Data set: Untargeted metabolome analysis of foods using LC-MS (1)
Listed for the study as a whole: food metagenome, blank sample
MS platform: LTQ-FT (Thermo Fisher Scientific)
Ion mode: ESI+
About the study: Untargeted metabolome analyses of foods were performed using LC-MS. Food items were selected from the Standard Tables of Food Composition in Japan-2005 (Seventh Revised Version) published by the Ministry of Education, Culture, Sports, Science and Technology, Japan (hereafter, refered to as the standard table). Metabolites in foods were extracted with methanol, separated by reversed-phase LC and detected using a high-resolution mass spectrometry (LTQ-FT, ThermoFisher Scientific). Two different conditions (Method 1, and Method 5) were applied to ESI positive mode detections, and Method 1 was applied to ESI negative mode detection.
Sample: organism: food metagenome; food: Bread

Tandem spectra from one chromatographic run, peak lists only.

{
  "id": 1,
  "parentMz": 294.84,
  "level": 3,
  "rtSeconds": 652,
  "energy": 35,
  "mz_values": [226.9631],
  "intensity_values": [100]
}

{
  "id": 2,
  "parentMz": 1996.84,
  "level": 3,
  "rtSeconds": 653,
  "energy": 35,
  "mz_values": [638.3616, 1713.6958, 1790.4597, 1819.8665, 1871.6917, 1875.6055, 1878.4377, 1888.4873, 1896.8152, 1908.5520, 1916.2888, 1924.0095, 1934.3098, 1938.5210, 1943.9688, 1948.6252, 1949.2437, 1960.4167, 1963.9639, 1965.4766, 1970.1323, 1975.9104, 1976.6643, 1982.8071, 1984.4304, 1985.3020, 1988.3748, 1990.3616],
  "intensity_values": [3, 48, 13, 9, 6, 5, 4, 4, 4, 32, 9, 8, 6, 42, 2, 20, 6, 2, 7, 6, 38, 4, 100, 67, 18, 32, 45, 21]
}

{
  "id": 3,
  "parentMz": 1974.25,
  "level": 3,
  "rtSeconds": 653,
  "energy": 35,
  "mz_values": [1624.6055, 1785.4917, 1796.6653, 1810.1206, 1823.4485, 1831.4961, 1835.4680, 1845.0818, 1855.2644, 1860.1648, 1866.5017, 1881.3894, 1885.4961, 1887.6147, 1898.1570, 1905.2771, 1914.5813, 1934.4370, 1943.1277, 1949.8704, 1954.2019, 1955.2078, 1957.3210, 1960.5530, 1962.0212, 1963.7961, 1965.5002, 1967.4087],
  "intensity_values": [48, 22, 18, 17, 42, 5, 9, 21, 4, 7, 43, 8, 9, 6, 6, 12, 15, 7, 19, 85, 8, 26, 6, 5, 28, 9, 6, 100]
}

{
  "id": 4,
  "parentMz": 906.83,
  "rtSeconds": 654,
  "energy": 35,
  "mz_values": [362.8364, 430.8627, 498.7845, 566.7621, 634.7092, 702.6550, 770.6020, 838.6899, 872.6940],
  "intensity_values": [2, 5, 6, 8, 32, 39, 100, 50, 5]
}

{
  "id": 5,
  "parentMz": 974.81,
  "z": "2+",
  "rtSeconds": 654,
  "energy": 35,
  "mz_values": [430.9077, 566.7919, 634.7661, 702.6655, 770.6848, 838.5588, 872.7815, 906.5900, 940.6743, 1042.3540, 1178.4552, 1246.4475, 1314.8240, 1382.4097, 1450.5797, 1518.3219, 1586.3099, 1654.2277, 1722.2965, 1844.0450, 1848.4910, 1853.2684, 1855.5814, 1893.2484, 1914.7963, 1932.6604, 1943.0746, 1944.4904],
  "intensity_values": [7, 10, 9, 54, 33, 100, 5, 55, 16, 3, 5, 5, 3, 3, 5, 4, 4, 3, 2, 3, 4, 7, 3, 12, 10, 9, 6, 6]
}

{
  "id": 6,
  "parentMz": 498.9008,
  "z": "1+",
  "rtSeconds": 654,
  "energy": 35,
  "mz_values": [226.8945, 362.7592, 430.7629],
  "intensity_values": [7, 55, 100]
}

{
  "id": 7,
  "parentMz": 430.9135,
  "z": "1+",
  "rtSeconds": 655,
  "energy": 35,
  "mz_values": [226.8934, 294.7945, 362.7676],
  "intensity_values": [10, 16, 100]
}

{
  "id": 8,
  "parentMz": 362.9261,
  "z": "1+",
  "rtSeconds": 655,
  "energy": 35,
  "mz_values": [158.9863, 226.9534],
  "intensity_values": [2, 100]
}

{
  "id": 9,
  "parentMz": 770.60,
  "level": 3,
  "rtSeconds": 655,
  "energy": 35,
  "mz_values": [498.7518, 566.7068, 634.7377, 702.7188],
  "intensity_values": [24, 31, 100, 56]
}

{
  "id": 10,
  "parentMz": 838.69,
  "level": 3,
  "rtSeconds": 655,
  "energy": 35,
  "mz_values": [430.7736, 499.0420, 566.7985, 634.7829, 702.7806, 770.0281, 770.6736],
  "intensity_values": [6, 2, 22, 12, 100, 11, 46]
}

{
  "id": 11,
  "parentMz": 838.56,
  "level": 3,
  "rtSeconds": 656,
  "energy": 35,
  "mz_values": [559.8213, 634.5234, 702.8752, 770.6074],
  "intensity_values": [10, 12, 100, 33]
}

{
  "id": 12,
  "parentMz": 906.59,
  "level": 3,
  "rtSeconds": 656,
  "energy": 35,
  "mz_values": [634.8224],
  "intensity_values": [100]
}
